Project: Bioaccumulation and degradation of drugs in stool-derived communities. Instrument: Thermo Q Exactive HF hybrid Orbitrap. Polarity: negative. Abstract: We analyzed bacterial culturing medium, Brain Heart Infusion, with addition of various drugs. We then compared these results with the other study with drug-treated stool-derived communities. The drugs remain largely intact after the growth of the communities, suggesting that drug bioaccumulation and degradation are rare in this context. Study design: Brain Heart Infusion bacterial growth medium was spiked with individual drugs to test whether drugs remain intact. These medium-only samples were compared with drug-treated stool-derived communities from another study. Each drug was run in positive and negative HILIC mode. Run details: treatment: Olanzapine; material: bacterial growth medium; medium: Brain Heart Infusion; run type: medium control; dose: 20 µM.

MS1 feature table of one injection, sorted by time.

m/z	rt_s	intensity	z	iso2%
175.097	37	1.5e5	-	-
217.071	37	1.5e5	-	-
124.991	37	1.5e5	-	-
204.066	37	1.4e5	-	-
295.130	37	1.4e5	-	-
257.151	37	1.2e6	1	-
139.051	37	8.2e5	-	-
180.981	37	4.6e5	-	-
202.965	37	4.4e5	-	-
303.156	37	3.9e5	-	-
206.996	37	3.5e5	-	-
198.077	37	3.4e5	-	-
128.071	37	3.2e5	-	-
185.962	37	3.1e5	-	-
241.029	37	3.0e5	-	-
451.293	37	2.6e5	-	-
212.038	37	2.4e5	-	-
180.030	37	2.4e5	-	-
245.097	37	2.3e5	-	-
331.178	37	2.1e5	-	-
264.018	37	1.9e5	-	-
168.066	37	1.8e5	-	-
318.028	37	1.7e5	-	-
345.203	37	1.7e5	-	-
371.144	37	1.7e5	-	-
278.140	37	1.6e5	-	-
236.830	37	1.4e5	-	-
303.138	37	1.3e5	-	-
288.109	38	2.3e5	-	-
283.166	38	2.3e5	-	-
293.097	38	2.0e5	-	-
240.086	38	2.0e5	-	-
95.934	38	1.6e5	-	-
339.102	38	1.5e5	-	-
144.045	38	7.3e5	-	-
125.024	38	4.0e5	-	-
445.194	38	1.9e5	-	-
137.035	38	1.4e5	-	-
349.137	38	2.6e5	-	-
257.076	38	2.0e5	-	-
191.855	38	1.9e5	-	-
334.162	39	5.6e5	-	-
235.093	39	2.8e5	-	-
394.141	39	1.9e5	-	-
111.957	39	1.4e5	-	-
172.141	39	1.4e5	-	-
320.146	39	1.3e6	1	-
189.858	39	1.0e6	-	-
178.965	39	3.3e5	-	-
352.009	39	2.4e5	-	-
141.867	39	1.8e5	-	-
366.134	39	1.3e5	-	-
139.039	40	2.0e5	-	-
163.928	40	1.7e5	-	-
334.126	40	1.5e5	-	-
322.104	40	1.3e5	-	-
131.034	40	1.4e6	-	-
248.922	40	1.1e6	-	-
145.050	40	9.6e5	-	-
290.869	40	7.5e5	-	-
243.898	40	6.9e5	-	-
195.935	40	5.4e5	-	-
366.152	40	3.7e5	-	-
263.850	40	3.6e5	-	-
204.070	40	2.5e5	-	-
364.173	40	1.5e5	-	-
265.846	40	1.3e5	-	-
143.864	40	1.3e5	-	-
239.904	41	9.0e5	-	-
224.909	41	4.7e5	-	-
306.131	41	4.4e5	-	-
245.895	41	3.4e5	-	-
213.916	41	2.5e5	-	-
141.055	41	2.2e5	-	-
351.918	41	1.8e5	-	-
204.932	41	1.3e5	-	-
124.040	41	1.2e6	1	-
207.918	41	4.9e5	-	-
240.902	41	2.6e5	-	-
186.897	41	2.5e5	-	-
122.893	41	2.5e5	-	-
170.884	41	2.3e5	-	-
292.896	41	2.2e5	-	-
167.931	41	1.9e5	-	-
112.964	41	1.8e5	-	-
404.104	41	1.5e5	-	-
140.071	41	1.3e5	-	-
114.055	41	1.1e6	-	-
168.886	41	8.0e5	-	-
102.985	41	5.4e5	-	-
264.088	41	5.4e5	1	-
212.884	41	5.4e5	-	-
320.110	41	4.6e5	-	-
232.028	41	4.2e5	-	-
195.953	41	2.9e5	-	-
388.136	41	2.9e5	-	-
103.919	41	2.7e5	-	-
278.068	41	2.7e5	-	-
257.819	41	2.6e5	-	-
121.076	41	2.5e5	-	-
162.939	41	2.5e5	-	-
255.822	41	2.1e5	-	-
112.971	41	1.7e5	-	-
308.967	41	1.4e5	-	-
316.101	41	1.4e5	-	-
368.146	41	1.4e5	-	-
60.475	41	1.3e5	-	-
249.922	41	1.3e5	-	-
239.067	42	1.1e6	1	-
272.093	42	3.0e5	-	-
349.116	42	2.6e5	-	-
184.007	42	1.9e5	-	-
149.027	42	9.3e5	-	-
337.993	42	3.7e5	-	-
153.019	42	3.0e5	-	-
253.046	42	1.5e5	-	-
364.136	42	1.5e5	-	-
168.041	43	5.1e5	-	-
126.055	43	2.3e5	-	-
243.060	43	1.7e5	-	-
448.184	43	1.5e5	-	-
265.104	43	8.9e5	-	-
221.078	43	4.2e5	-	-
269.078	43	3.8e5	-	-
411.131	43	3.4e5	-	-
405.199	43	2.9e5	-	-
385.993	43	2.0e5	-	-
290.009	43	1.9e5	-	-
102.055	43	1.9e5	-	-
207.062	43	1.8e5	-	-
352.118	43	1.7e5	-	-
100.076	43	1.5e5	-	-
417.200	43	1.4e5	-	-
187.041	44	1.5e6	-	-
128.017	44	9.1e5	-	-
175.061	44	7.0e5	-	-
375.189	44	6.3e5	1	-
190.050	44	6.3e5	-	-
87.008	44	6.2e5	-	-
320.074	44	3.2e5	-	-
209.004	44	3.1e5	-	-
227.140	44	2.6e5	-	-
172.007	44	2.5e5	-	-
144.959	44	2.4e5	-	-
255.062	44	2.2e5	-	-
299.088	44	1.6e5	-	-
362.157	44	1.6e5	-	-
63.992	44	1.5e5	-	-
360.141	44	1.5e5	-	-
205.029	44	1.5e5	-	-
281.025	44	1.4e5	-	-
306.095	44	1.4e5	-	-
204.992	44	1.4e5	-	-
111.008	44	1.3e5	-	-
188.949	44	1.1e6	-	-
157.011	44	5.1e5	-	-
209.066	44	4.7e5	-	-
186.045	44	3.2e5	-	-
292.115	44	3.2e5	-	-
112.040	44	3.1e5	-	-
203.111	44	3.0e5	-	-
332.125	44	2.5e5	-	-
179.001	44	2.3e5	-	-
256.065	44	2.0e5	-	-
343.126	44	1.8e5	-	-
232.975	44	1.5e5	-	-
362.993	44	1.4e5	-	-
224.999	44	1.3e5	-	-
218.013	44	1.0e6	-	-
125.035	44	5.5e5	-	-
216.056	44	5.4e5	-	-
190.017	44	2.8e5	-	-
159.007	44	2.8e5	-	-
242.093	44	2.0e5	-	-
280.130	44	2.0e5	-	-
291.200	44	1.9e5	-	-
289.121	44	1.7e5	-	-
99.008	44	1.5e5	-	-
278.124	44	1.3e5	-	-
250.072	45	7.7e5	1	-
175.097	45	4.3e5	-	-
184.097	45	3.5e5	-	-
286.120	45	3.4e5	-	-
127.000	45	3.2e5	-	-
152.035	45	3.1e5	-	-
268.060	45	2.7e5	-	-
277.184	45	2.2e5	-	-
170.045	45	2.0e5	-	-
233.028	45	1.8e5	-	-
231.068	45	1.7e5	-	-
197.093	45	1.5e5	-	-
385.188	45	1.4e5	-	-
119.034	45	1.3e6	-	-
246.067	45	5.7e5	-	-
527.251	45	5.4e5	1	-
249.098	45	2.2e5	-	-
305.216	45	1.7e5	-	-
291.135	45	1.3e5	-	-
163.039	46	1.5e6	1	-
94.994	46	1.0e6	-	-
180.066	46	1.0e6	-	-
71.013	46	4.8e5	-	-
303.125	46	4.0e5	-	-
243.099	46	3.9e5	-	-
155.011	46	3.9e5	-	-
342.172	46	2.2e5	-	-
91.054	46	1.8e5	-	-
111.019	46	8.8e5	-	-
289.141	46	2.7e5	-	-
386.198	46	2.3e5	-	-
250.108	46	9.5e5	1	-
245.093	46	5.5e5	-	-
216.930	46	4.4e5	-	-
138.055	46	4.1e5	-	-
147.026	46	4.1e5	-	-
290.034	46	3.7e5	-	-
303.083	46	2.6e5	-	-
145.031	46	2.1e5	-	-
129.030	46	2.0e5	-	-
174.077	47	1.5e6	1	-
87.044	47	8.2e5	-	-
411.103	47	4.6e5	-	-
237.041	47	2.8e5	-	-
173.056	47	1.9e5	-	-
230.960	47	1.6e5	-	-
434.197	47	1.4e5	-	-
253.002	47	1.5e6	1	-
358.168	47	3.0e5	-	-
229.083	47	2.1e5	-	-
293.055	47	1.9e5	-	-
337.107	47	1.5e5	-	-
222.937	47	1.3e5	-	-
213.124	47	1.3e5	-	-
153.041	48	6.5e5	-	-
201.088	48	6.4e5	-	-
255.135	48	5.9e5	-	-
208.061	48	3.9e5	-	-
317.125	48	3.8e5	-	-
496.283	48	3.3e5	-	-
233.012	48	2.7e5	-	-
491.251	48	1.9e5	-	-
112.964	48	1.9e5	-	-
80.964	48	1.9e5	-	-
345.135	48	1.6e5	-	-
439.257	48	1.6e5	-	-
376.156	48	9.7e5	1	-
389.154	48	7.9e5	1	-
329.013	48	6.7e5	-	-
219.059	48	5.9e5	1	47
232.119	48	5.8e5	-	-
325.141	48	3.8e5	-	-
156.030	48	3.4e5	-	-
366.166	48	3.3e5	-	-
184.080	48	3.3e5	-	-
370.016	48	2.9e5	-	-
240.088	48	2.8e5	-	-
195.077	48	2.6e5	-	-
441.168	48	2.5e5	-	-
311.125	48	2.1e5	-	-
154.050	48	1.8e5	-	-
134.864	48	1.4e5	-	-
309.101	49	1.2e6	1	-
84.950	49	1.2e6	-	-
295.109	49	7.1e5	1	-
251.070	49	5.6e5	-	-
362.141	49	4.9e5	1	-
227.089	49	4.8e5	-	-
197.056	49	4.5e5	-	-
324.010	49	4.2e5	1	-
297.075	49	4.1e5	-	-
283.007	49	3.5e5	-	-
509.209	49	3.0e5	-	-
256.950	49	2.6e5	-	-
420.182	49	2.5e5	-	-
266.115	49	2.5e5	-	-
171.029	49	2.5e5	-	-
394.199	49	2.5e5	-	-
157.050	49	2.2e5	-	-
179.038	49	2.0e5	-	-
383.128	49	1.8e5	-	-
272.113	49	1.4e5	-	-
94.029	49	1.4e5	-	-
181.069	49	1.4e5	-	-
285.182	49	1.3e5	-	-
480.172	49	1.2e6	1	-
301.141	49	1.0e6	1	-
248.060	49	4.9e5	-	-
357.167	49	4.4e5	-	-
189.040	49	4.1e5	-	-
410.209	49	3.5e5	-	-
467.097	49	3.1e5	-	-
246.078	49	2.7e5	-	-
184.078	49	2.6e5	-	-
413.209	49	2.6e5	-	-
169.017	49	2.4e5	-	-
427.224	49	2.3e5	-	-
354.081	49	1.9e5	-	-
187.061	49	1.9e5	-	-
228.087	49	1.9e5	-	-
212.093	49	1.8e5	-	-
274.093	49	1.6e5	-	-
345.921	49	1.5e5	-	-
155.001	49	1.5e5	-	-
376.188	49	1.4e5	-	-
315.156	49	1.4e5	-	-
208.994	49	1.3e5	-	-
216.087	49	1.3e6	-	-
151.006	49	9.5e5	-	-
331.156	49	8.6e5	-	-
374.144	49	8.5e5	1	-
283.130	49	7.3e5	-	-
328.157	49	3.9e5	-	-
232.028	49	2.7e5	-	-
247.109	49	2.7e5	-	-
269.151	49	2.7e5	-	-
182.388	49	1.9e5	-	-
100.003	49	1.8e5	-	-
154.087	49	1.8e5	-	-
218.997	49	1.6e5	-	-
179.034	49	1.5e5	-	-
208.010	49	1.4e5	-	-
234.044	49	1.3e5	-	-
229.119	50	1.3e6	1	-
243.135	50	8.9e5	1	-
425.173	50	7.4e5	-	-
112.016	50	5.7e5	-	-
389.052	50	5.4e5	-	-
425.209	50	5.2e5	-	-
173.062	50	4.1e5	-	-
246.991	50	3.7e5	-	-
424.225	50	3.3e5	-	-
142.050	50	3.3e5	-	-
148.043	50	2.9e5	-	-
257.078	50	2.7e5	-	-
372.182	50	2.5e5	-	-
271.166	50	2.2e5	-	-
185.045	50	1.9e5	-	-
183.780	50	1.8e5	-	-
297.109	50	1.7e5	-	-
315.922	50	1.7e5	-	-
72.775	50	1.7e5	-	-
324.156	50	1.6e5	-	-
110.691	50	1.6e5	-	-
316.119	50	1.6e5	-	-
72.774	50	1.6e5	-	-
152.071	50	1.5e5	-	-
133.991	50	1.4e5	-	-
305.151	50	1.3e5	-	-
342.203	50	1.1e6	1	-
254.067	50	6.5e5	-	-
182.045	50	6.0e5	-	-
194.045	50	5.3e5	-	-
200.056	50	4.9e5	-	-
257.067	50	4.0e5	-	-
217.065	50	3.1e5	-	-
168.066	50	2.4e5	-	-
456.194	50	2.2e5	-	-
467.081	50	2.2e5	-	-
444.156	50	2.1e5	-	-
149.024	50	2.0e5	-	-
246.044	50	1.9e5	-	-
132.867	50	1.8e5	-	-
290.107	50	1.7e5	-	-
447.192	50	1.6e5	-	-
263.035	50	1.6e5	-	-
140.985	50	1.5e5	-	-
361.096	50	1.4e5	-	-
229.937	50	1.3e5	-	-
231.077	51	8.1e5	1	-
182.028	51	3.7e5	-	-
334.056	51	2.3e5	-	-
304.048	51	2.3e5	-	-
172.991	51	1.7e5	-	-
108.045	51	1.4e5	-	-
321.110	51	1.4e5	-	-
332.059	51	7.9e5	-	-
303.099	51	3.0e5	-	-
102.019	51	2.8e5	-	-
432.145	51	2.4e5	-	-
239.997	51	2.1e5	-	-
173.926	51	2.0e5	-	-
308.081	51	1.8e5	-	-
234.061	51	1.7e5	-	-
487.144	51	1.7e5	-	-
162.838	51	1.4e5	-	-
325.119	51	1.2e6	1	-
277.060	51	7.9e5	-	-
253.083	51	4.4e5	-	-
296.082	51	4.1e5	-	-
304.079	51	3.9e5	-	-
288.109	51	3.5e5	-	-
262.096	51	3.5e5	-	-
215.067	51	3.0e5	-	-
237.088	51	2.7e5	-	-
279.057	51	2.7e5	-	-
199.072	51	2.1e5	-	-
89.004	51	1.7e5	-	-
119.036	51	1.7e5	-	-
134.046	52	8.2e5	-	-
135.010	52	2.5e5	-	-
